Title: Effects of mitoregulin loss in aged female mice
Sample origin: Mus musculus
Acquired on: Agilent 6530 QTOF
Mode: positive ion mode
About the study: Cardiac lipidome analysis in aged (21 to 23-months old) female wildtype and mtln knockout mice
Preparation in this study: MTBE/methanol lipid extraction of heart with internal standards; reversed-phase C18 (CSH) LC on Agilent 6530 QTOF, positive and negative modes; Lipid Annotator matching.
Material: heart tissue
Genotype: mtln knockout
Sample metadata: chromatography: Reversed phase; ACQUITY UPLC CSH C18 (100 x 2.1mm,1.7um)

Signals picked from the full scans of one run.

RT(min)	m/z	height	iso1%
14.77	987.917	1.5e4	-
14.77	1050.978	9.5e3	63
14.77	316.322	9.3e3	-
14.77	1024.963	8.6e3	64
14.77	1019.947	6.9e3	-
14.77	289.115	3.5e3	-
14.77	649.468	1.9e3	-
14.77	238.213	1.8e3	-
14.79	1104.995	5.5e3	72
14.79	1080.994	5.5e3	69
14.79	1119.012	5.1e3	68
14.79	832.812	1.9e3	-
14.80	1036.943	1.7e4	65
14.80	872.780	5.2e3	-
14.80	1095.006	5.1e3	73
14.80	1155.035	3.1e3	80
14.80	1181.051	2.7e3	77
14.80	778.596	1.8e3	66
14.81	838.825	2.3e4	58
14.81	948.919	2.1e4	59
14.81	921.865	1.3e4	-
14.81	922.893	1.1e4	-
14.81	896.795	5.1e3	-
14.81	869.781	4.9e3	70
14.81	954.867	2.9e3	-
14.81	330.337	2.8e3	-
14.81	847.794	2.2e3	-
14.81	844.768	1.9e3	-
14.81	565.561	1.8e3	-
14.82	942.888	2.8e4	64
14.82	974.932	2.3e4	57
14.82	1000.960	1.6e4	66
14.82	998.920	1.2e4	66
14.82	1026.976	9.3e3	71
14.82	300.202	9.0e3	-
14.82	821.787	2.2e3	-
14.82	822.786	2.2e3	-
14.83	1018.941	2.5e4	-
14.83	968.900	2.0e4	61
14.83	1062.969	8.7e3	81
